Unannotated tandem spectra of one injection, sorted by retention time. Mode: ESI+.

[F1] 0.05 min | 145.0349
M/Z Int.
84.9596 11
97.0074 6
104.0087 2
118.9669 2
121.9660 16
122.0190 100

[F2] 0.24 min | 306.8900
M/Z Int.
76.0216 12
104.1067 62
112.8954 13
114.8927 12
162.0220 10
165.9663 9
169.9852 24
174.8959 4
175.0015 9
179.0488 4
185.9595 40
187.9566 4
203.1435 22
204.1398 100
214.9480 14
218.9387 10
222.9886 31
223.0247 4
231.9381 9
239.9201 3
246.9332 12
248.1666 8

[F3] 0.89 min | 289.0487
M/Z Int.
84.9595 7
90.9765 8
110.0300 7
144.1617 6
169.2175 8
174.0229 11
261.0539 100
279.0634 10

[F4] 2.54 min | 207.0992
M/Z Int.
84.9600 10
149.0597 12
184.9687 11
207.0987 100

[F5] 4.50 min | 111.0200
M/Z Int.
51.9405 2
55.0546 4
56.9651 3
68.9428 3
69.0701 2
69.9342 6
70.0291 3
70.9419 43
70.9580 11
78.9991 3
83.0603 3
83.9298 2
87.0040 27
88.0041 100
88.9524 14
88.9684 2
89.0018 26
93.0443 2
94.9261 2
97.0094 45
98.0072 10

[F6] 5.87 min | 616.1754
M/Z Int.
190.9179 7
238.9438 7
339.9198 6
363.4118 6
498.1525 8
557.1628 39
558.1677 12
616.1757 100

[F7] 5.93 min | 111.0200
M/Z Int.
57.9351 2
70.9420 26
70.9580 4
72.9373 2
77.9989 11
78.9989 3
87.0040 53
88.0042 100
88.9523 9
89.0019 25
96.0090 4
97.0094 46
98.0071 12
106.0145 2

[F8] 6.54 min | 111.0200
M/Z Int.
70.9420 17
70.9580 3
72.9373 3
77.9988 9
78.9987 4
87.0040 58
88.0042 100
88.9522 6
89.0019 25
96.0092 6
97.0094 43
98.0071 11

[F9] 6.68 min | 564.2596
M/Z Int.
136.9313 26
154.9413 49
172.9521 41
184.0729 12
190.9633 7
210.9677 40
228.9779 31
229.9735 9
282.2765 6
341.2341 8
449.1958 14
477.2281 100
478.2298 10
523.2310 9
534.2499 34

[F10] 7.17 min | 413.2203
M/Z Int.
66.9274 3
82.9690 2
293.1779 38
311.1882 100
329.2007 5
367.2146 12

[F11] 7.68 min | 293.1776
M/Z Int.
56.9651 37
60.9519 7
128.0151 9
293.1773 100

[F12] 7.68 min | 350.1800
M/Z Int.
57.9826 2
72.9371 3
169.8119 3
180.9965 3
198.2367 3
305.1201 11
307.1349 48
309.1499 100
310.1519 5
325.1427 4
327.1605 73
328.1628 4

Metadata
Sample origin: Mus musculus
Acquired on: Q Exactive
Preparation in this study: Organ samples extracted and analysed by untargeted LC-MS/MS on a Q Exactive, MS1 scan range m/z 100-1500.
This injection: sex: female
Dataset: ABX 3D Mouse Plates 22-28
